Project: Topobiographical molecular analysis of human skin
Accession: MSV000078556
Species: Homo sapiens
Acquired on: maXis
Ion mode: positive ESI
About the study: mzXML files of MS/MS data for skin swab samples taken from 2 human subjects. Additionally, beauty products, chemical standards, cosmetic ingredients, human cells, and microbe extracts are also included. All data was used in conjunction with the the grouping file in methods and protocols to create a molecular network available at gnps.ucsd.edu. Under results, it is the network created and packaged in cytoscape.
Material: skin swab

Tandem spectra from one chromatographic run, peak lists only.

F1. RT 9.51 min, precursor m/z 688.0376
data <- data.frame(mass = c(115.075, 115.112, 117.089, 173.154, 174.158, 175.132, 214.155, 231.195, 233.175, 234.179, 243.182, 269.720, 270.218, 291.211, 298.739, 299.746, 301.220, 301.721, 327.759, 330.243, 356.785, 423.826, 429.284, 521.374, 685.019, 685.521, 686.023, 686.519),
  rel_int = c(1021, 2423, 1938, 5356, 893, 2015, 1148, 3010, 1556, 919, 1122, 4031, 1122, 893, 3623, 1760, 1071, 1021, 1887, 1353, 1021, 1148, 995, 893, 10000, 9771, 2245, 2194))

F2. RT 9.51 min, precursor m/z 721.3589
data <- data.frame(mass = c(105.034, 115.115, 117.090, 129.984, 137.105, 162.124, 173.155, 175.142, 177.089, 227.199, 253.199, 269.725, 270.708, 271.160, 283.263, 292.963, 301.902, 308.270, 313.314, 321.257, 329.249, 330.249, 367.204, 378.200, 403.306, 632.400, 635.445, 718.491),
  rel_int = c(5122, 4878, 6344, 5609, 5609, 7319, 8781, 5366, 9513, 5609, 6100, 5122, 6344, 5366, 10000, 4878, 5366, 5857, 5122, 5609, 5122, 5122, 5366, 7319, 5122, 5609, 5122, 8781))

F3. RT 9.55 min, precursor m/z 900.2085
data <- data.frame(mass = c(108.086, 115.075, 115.111, 117.090, 173.153, 231.198, 233.175, 248.200, 268.818, 289.243, 347.283, 385.769, 433.376, 563.396, 663.783, 677.452, 724.402, 793.585, 854.324, 876.514, 895.965, 896.675, 896.891, 897.184, 897.680, 897.977, 898.183, 898.682),
  rel_int = c(947, 833, 2500, 1401, 3750, 2349, 2651, 757, 757, 909, 909, 795, 795, 757, 871, 757, 833, 757, 871, 871, 1023, 6362, 1023, 9697, 10000, 947, 2197, 1780))

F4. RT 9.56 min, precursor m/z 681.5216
data <- data.frame(mass = c(115.076, 115.110, 117.091, 173.153, 174.159, 175.130, 231.197, 233.171, 261.221, 269.721, 289.237, 298.739, 337.103, 338.106, 357.293, 365.136, 366.135, 368.935, 369.261, 385.802, 416.342, 501.884, 639.932, 663.235, 678.513, 679.016, 679.514, 680.016),
  rel_int = c(1837, 2991, 1837, 5171, 1538, 2094, 2350, 1624, 1154, 2734, 1068, 1239, 6924, 1324, 2051, 10000, 3376, 1111, 1068, 1196, 1154, 1111, 1111, 1111, 6113, 8247, 4316, 2179))

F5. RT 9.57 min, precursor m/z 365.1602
data <- data.frame(mass = c(107.966, 133.082, 243.096, 317.236, 363.256),
  rel_int = c(10000, 8847, 6922, 7689, 9228))

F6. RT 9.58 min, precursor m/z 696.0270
data <- data.frame(mass = c(115.111, 117.091, 173.153, 231.193, 233.173, 269.720, 289.236, 298.739, 385.805, 685.017, 685.520, 686.022, 693.532, 694.035),
  rel_int = c(769, 584, 2228, 418, 543, 298, 268, 266, 268, 799, 533, 282, 10000, 7090))

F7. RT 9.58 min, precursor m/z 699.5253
data <- data.frame(mass = c(115.110, 173.154, 231.199, 243.180, 272.195, 272.700, 687.493, 688.511, 695.556, 696.009, 696.511, 697.013, 697.511, 697.583, 698.013),
  rel_int = c(399, 563, 336, 214, 206, 298, 357, 235, 218, 7407, 10000, 6353, 1525, 202, 466))

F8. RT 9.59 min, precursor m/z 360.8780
data <- data.frame(mass = c(105.034, 106.042, 107.967, 133.092, 149.060, 163.076, 164.079, 165.085, 190.902, 191.903, 192.945, 274.875, 277.926, 313.247, 343.154, 345.151, 357.812, 358.275, 359.209),
  rel_int = c(1614, 562, 831, 513, 489, 10000, 1272, 538, 464, 636, 1492, 489, 562, 464, 1858, 464, 587, 464, 660))

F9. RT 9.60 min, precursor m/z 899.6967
data <- data.frame(mass = c(101.096, 115.112, 117.092, 145.120, 146.109, 155.108, 166.138, 173.155, 174.157, 214.144, 231.193, 232.193, 233.174, 234.181, 277.926, 289.228, 305.150, 311.289, 405.314, 429.287, 501.054, 896.676, 897.097, 897.177, 897.265, 897.684, 897.998, 898.178),
  rel_int = c(807, 1149, 2142, 776, 839, 776, 745, 2546, 839, 870, 1273, 714, 994, 683, 807, 714, 745, 745, 1366, 1149, 683, 7017, 714, 7515, 1180, 10000, 901, 2422))

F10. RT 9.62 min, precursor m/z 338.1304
data <- data.frame(mass = c(152.105, 254.872, 303.299, 336.194),
  rel_int = c(9520, 10000, 10000, 9047))

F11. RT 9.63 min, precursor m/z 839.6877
data <- data.frame(mass = c(115.110, 117.092, 123.947, 173.151, 174.163, 175.134, 223.148, 231.197, 270.201, 279.087, 309.276, 311.220, 320.886, 337.103, 451.279, 473.132, 559.463, 650.456, 671.602, 755.033, 767.529, 801.034, 836.393, 836.635, 836.811, 836.945, 837.563, 838.116),
  rel_int = c(4516, 10000, 3387, 5645, 5645, 3548, 3226, 6452, 3871, 3710, 3387, 3387, 3226, 6613, 3226, 3710, 3548, 3710, 3548, 3387, 3387, 4355, 3710, 3548, 4194, 3710, 4677, 3548))

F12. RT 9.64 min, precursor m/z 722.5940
data <- data.frame(mass = c(115.115, 171.103, 233.172, 270.221, 283.264, 308.257, 371.245, 388.268, 405.308, 407.310, 482.358, 483.267, 716.523, 719.453, 719.512, 719.674, 720.551, 720.635, 721.038),
  rel_int = c(2689, 3870, 10000, 2581, 8603, 2581, 4086, 2581, 2473, 2473, 3225, 3010, 3549, 2473, 5162, 3010, 5696, 9461, 3549))
